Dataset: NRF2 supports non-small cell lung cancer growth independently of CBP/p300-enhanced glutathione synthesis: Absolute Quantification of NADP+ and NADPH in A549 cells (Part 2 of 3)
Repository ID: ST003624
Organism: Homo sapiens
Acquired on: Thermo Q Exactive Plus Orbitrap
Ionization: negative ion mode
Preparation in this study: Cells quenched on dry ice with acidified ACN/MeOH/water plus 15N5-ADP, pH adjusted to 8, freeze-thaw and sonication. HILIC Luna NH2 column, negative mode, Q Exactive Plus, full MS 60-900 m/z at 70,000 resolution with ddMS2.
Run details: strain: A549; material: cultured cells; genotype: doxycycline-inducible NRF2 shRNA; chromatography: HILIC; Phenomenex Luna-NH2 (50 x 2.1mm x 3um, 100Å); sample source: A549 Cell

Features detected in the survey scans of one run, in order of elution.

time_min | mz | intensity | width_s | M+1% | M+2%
1.58 | 281.979 | 7.1e4 | 6 | - | -
1.58 | 88.041 | 1.4e6 | 2 | - | -
1.58 | 184.002 | 5.8e5 | 9 | - | -
1.58 | 315.081 | 4.9e5 | 8 | 12 | -
1.58 | 147.043 | 3.1e5 | 12 | - | -
1.58 | 301.066 | 2.1e5 | 9 | - | -
1.58 | 332.034 | 1.8e5 | 12 | - | -
1.58 | 134.035 | 1.4e5 | 12 | - | -
1.58 | 132.025 | 1.2e5 | 4 | - | -
1.58 | 359.045 | 1.1e5 | 12 | - | -
1.58 | 394.005 | 1.1e5 | 12 | - | -
1.58 | 331.055 | 9.7e4 | 4 | - | -
1.59 | 175.043 | 1.2e6 | 9 | - | -
1.59 | 251.034 | 1.1e5 | 14 | - | -
1.59 | 423.995 | 8.7e4 | 11 | - | -
1.59 | 176.844 | 7.6e4 | 14 | - | -
1.60 | 312.002 | 3.0e5 | 14 | - | -
1.60 | 82.030 | 8.6e4 | 29 | - | -
1.60 | 114.056 | 8.2e4 | 48 | - | -
1.60 | 662.103 | 1.0e6 | 13 | 28 | 6
1.60 | 169.031 | 2.7e5 | 12 | 18 | -
1.60 | 245.017 | 2.6e5 | 13 | - | -
1.60 | 320.011 | 1.6e5 | 12 | - | -
1.60 | 744.107 | 1.3e5 | 12 | 31 | -
1.60 | 132.036 | 9.5e4 | 4 | - | -
1.60 | 148.053 | 6.8e4 | 12 | - | -
1.61 | 408.021 | 2.2e5 | 15 | - | -
1.61 | 348.008 | 1.0e5 | 6 | - | -
1.61 | 88.041 | 1.3e6 | 3 | - | -
1.61 | 175.043 | 1.3e6 | 3 | - | -
1.61 | 132.982 | 8.9e5 | 3 | - | -
1.61 | 84.951 | 7.8e5 | 4 | - | -
1.61 | 347.103 | 3.5e5 | 16 | 14 | -
1.61 | 540.055 | 2.8e5 | 12 | 19 | -
1.61 | 194.906 | 2.6e5 | 34 | - | -
1.62 | 146.035 | 8.0e4 | 7 | - | -
1.62 | 64.007 | 6.9e4 | 20 | - | -
1.63 | 248.007 | 7.8e4 | 13 | - | -
1.64 | 76.970 | 2.8e5 | 2 | - | -
1.65 | 160.062 | 8.0e4 | 14 | - | -
